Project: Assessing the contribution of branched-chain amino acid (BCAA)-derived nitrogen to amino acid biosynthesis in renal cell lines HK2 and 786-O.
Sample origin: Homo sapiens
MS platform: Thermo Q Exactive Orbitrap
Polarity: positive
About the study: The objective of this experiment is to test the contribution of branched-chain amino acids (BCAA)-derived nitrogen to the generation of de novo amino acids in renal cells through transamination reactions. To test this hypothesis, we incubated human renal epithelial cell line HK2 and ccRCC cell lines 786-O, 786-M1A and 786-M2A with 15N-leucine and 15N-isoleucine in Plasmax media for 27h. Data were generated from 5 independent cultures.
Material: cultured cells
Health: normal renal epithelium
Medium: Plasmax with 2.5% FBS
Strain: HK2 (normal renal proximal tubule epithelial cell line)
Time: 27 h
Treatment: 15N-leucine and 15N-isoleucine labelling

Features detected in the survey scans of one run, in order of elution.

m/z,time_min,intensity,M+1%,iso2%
223.095,11.52,1.6e5,-,-
218.061,11.52,1.5e5,-,-
234.917,11.52,1.4e5,-,-
283.164,11.52,1.3e5,-,-
128.143,11.52,1.2e5,-,-
244.078,11.54,8.2e5,-,-
309.202,11.54,4.0e5,-,-
310.234,11.54,3.1e5,-,-
378.070,11.54,2.3e5,-,-
570.455,11.54,1.6e5,-,-
145.097,11.54,1.3e5,-,-
242.157,11.54,1.2e5,-,-
301.069,11.54,1.1e5,-,-
193.094,11.56,5.4e5,-,-
320.242,11.56,2.7e5,-,-
162.112,11.56,2.6e5,-,-
103.086,11.56,1.5e5,-,-
468.388,11.56,1.5e5,-,-
184.022,11.56,1.5e5,-,-
172.133,11.56,1.4e5,-,-
401.138,11.58,1.2e6,-,-
98.984,11.58,1.0e6,-,-
250.092,11.58,4.3e5,-,-
431.071,11.58,4.1e5,-,-
212.126,11.58,2.1e5,-,-
144.992,11.58,2.0e5,-,-
526.429,11.58,2.0e5,-,-
142.086,11.58,1.5e5,-,-
97.039,11.58,1.4e5,-,-
95.060,11.58,1.2e5,-,-
88.112,11.60,2.5e5,-,-
239.148,11.60,2.0e5,-,-
247.081,11.60,2.0e5,-,-
402.135,11.60,1.7e5,-,-
170.128,11.60,1.3e5,-,-
84.044,11.62,1.1e6,-,-
184.048,11.62,1.1e6,-,-
138.054,11.62,6.5e5,-,-
405.008,11.62,4.1e5,-,-
184.106,11.62,2.9e5,-,-
81.044,11.62,2.0e5,-,-
252.137,11.62,1.8e5,-,-
207.158,11.62,1.5e5,-,-
349.065,11.62,1.5e5,-,-
183.870,11.62,1.4e5,-,-
308.063,11.62,1.3e5,-,-
258.109,11.64,7.7e5,-,-
184.004,11.64,7.4e5,-,-
630.068,11.64,7.4e5,30,-
212.030,11.64,6.5e5,-,-
422.034,11.64,5.5e5,-,-
184.144,11.64,3.4e5,-,-
194.032,11.64,3.0e5,-,-
455.074,11.64,2.6e5,-,-
427.104,11.64,2.6e5,-,-
144.065,11.64,2.4e5,-,-
211.958,11.64,1.9e5,-,-
652.049,11.64,1.8e5,-,-
147.076,11.64,1.8e5,-,-
263.049,11.66,1.1e6,-,-
625.113,11.66,1.0e6,30,-
423.129,11.66,7.6e5,20,-
417.089,11.66,6.1e5,-,-
343.163,11.66,5.3e5,-,-
136.048,11.66,4.6e5,-,-
195.016,11.66,4.0e5,-,-
445.111,11.66,3.9e5,-,-
193.143,11.66,3.1e5,-,-
473.136,11.66,2.1e5,-,-
291.016,11.66,1.9e5,-,-
377.149,11.66,1.9e5,-,-
634.112,11.66,1.8e5,-,-
168.065,11.66,1.6e5,-,-
114.066,11.68,1.2e6,-,-
445.059,11.68,7.2e5,-,-
348.069,11.68,4.3e5,-,-
325.153,11.68,3.9e5,-,-
312.001,11.68,3.2e5,-,-
332.042,11.68,2.5e5,-,-
425.042,11.68,1.8e5,-,-
237.995,11.70,5.0e5,-,-
86.096,11.70,3.9e5,-,-
347.166,11.70,2.0e5,-,-
133.073,11.70,1.8e5,-,-
467.041,11.70,1.7e5,-,-
132.065,11.70,1.3e5,-,-
262.150,11.72,1.7e5,-,-
189.178,11.72,1.6e5,-,-
280.164,11.72,1.5e5,-,-
512.414,11.72,1.3e5,-,-
237.910,11.72,1.3e5,-,-
260.185,11.72,1.3e5,-,-
128.107,11.72,1.2e5,-,-
170.057,11.72,1.2e5,-,-
195.083,11.72,9.3e4,-,-
212.086,11.75,4.0e5,-,-
236.080,11.75,2.6e5,-,-
217.069,11.75,1.9e5,-,-
254.993,11.75,1.6e5,-,-
237.195,11.75,1.6e5,-,-
158.173,11.75,1.4e5,-,-
154.058,11.75,1.4e5,-,-
125.090,11.75,1.3e5,-,-
445.163,11.77,8.2e5,18,-
234.064,11.77,2.2e5,-,-
495.118,11.77,1.6e5,-,-
299.970,11.77,1.6e5,-,-
212.072,11.77,1.5e5,-,-
87.044,11.77,1.2e5,-,-
198.084,11.77,1.2e5,-,-
145.979,11.77,1.0e5,-,-
176.989,11.77,9.8e4,-,-
274.091,11.79,2.9e5,-,-
237.075,11.79,1.2e5,-,-
324.058,11.81,6.1e5,-,-
615.152,11.81,4.5e5,26,-
183.110,11.81,3.6e5,-,-
292.101,11.81,1.9e5,-,-
148.096,11.81,1.2e5,-,-
228.036,11.81,1.1e5,-,-
491.182,11.81,1.1e5,-,-
430.070,11.81,1.0e5,-,-
259.977,11.81,9.9e4,-,-
178.058,11.81,9.1e4,-,-
98.984,11.83,7.8e5,-,-
252.047,11.83,2.1e5,-,-
235.168,11.83,1.1e5,-,-
154.086,11.83,9.4e4,-,-
335.156,11.85,2.0e5,-,-
234.917,11.85,1.7e5,-,-
413.264,11.85,1.0e5,-,-
191.127,11.85,1.0e5,-,-
233.149,11.85,1.0e5,-,-
274.909,11.85,1.0e5,-,-
256.058,11.85,9.2e4,-,-
427.152,11.85,9.1e4,-,-
236.148,11.85,9.1e4,-,-
170.096,11.87,1.0e5,-,-
218.149,11.87,1.0e5,-,-
129.138,11.87,9.6e4,-,-
383.216,11.87,9.4e4,-,-
203.052,11.89,4.4e5,-,-
193.094,11.89,3.4e5,-,-
244.078,11.89,2.7e5,-,-
168.945,11.89,1.5e5,-,-
80.049,11.89,1.3e5,-,-
88.050,11.89,1.0e5,-,-
212.065,11.89,9.3e4,-,-
128.953,11.91,9.3e5,-,-
88.075,11.91,8.3e5,-,-
146.165,11.91,7.9e5,-,-
98.984,11.91,7.7e5,-,-
232.139,11.91,5.5e5,-,-
310.234,11.91,3.1e5,-,-
202.921,11.91,2.0e5,-,-
222.169,11.91,1.9e5,-,-
160.180,11.91,1.8e5,-,-
89.071,11.91,1.7e5,-,-
348.989,11.91,1.5e5,-,-
316.187,11.91,1.3e5,-,-
268.892,11.91,1.1e5,-,-
336.309,11.91,1.0e5,-,-
92.070,11.91,1.0e5,-,-
95.060,11.91,1.0e5,-,-
379.036,11.93,1.7e5,-,-
182.084,11.93,1.4e5,-,-
350.986,11.93,1.4e5,-,-
117.091,11.93,1.0e5,-,-
84.044,11.95,9.4e5,-,-
104.110,11.95,4.1e5,-,-
104.104,11.95,4.1e5,-,-
357.054,11.95,2.9e5,-,-
178.992,11.95,2.7e5,-,-
105.104,11.95,2.4e5,-,-
200.974,11.95,1.7e5,-,-
354.284,11.95,1.4e5,-,-
240.966,11.95,1.2e5,-,-
137.983,11.95,9.8e4,-,-
279.685,11.98,2.5e5,43,-
405.198,11.98,2.2e5,-,-
232.039,11.98,1.7e5,-,-
203.222,11.98,1.7e5,-,-
220.169,11.98,1.2e5,-,-
116.107,11.98,1.1e5,-,-
104.112,11.98,1.1e5,-,-
496.419,11.98,1.1e5,-,-
189.123,11.98,1.0e5,-,-
167.106,11.98,1.0e5,-,-
142.116,11.98,9.8e4,-,-
104.114,11.98,9.7e4,-,-
159.148,11.98,9.6e4,-,-
261.120,12.00,1.1e6,15,-
309.202,12.00,4.3e5,-,-
122.081,12.00,2.0e5,-,-
104.095,12.00,1.8e5,-,-
158.096,12.00,1.2e5,-,-
151.111,12.00,1.0e5,-,-
155.106,12.00,9.4e4,-,-
185.989,12.02,1.7e5,-,-
245.149,12.02,1.7e5,-,-
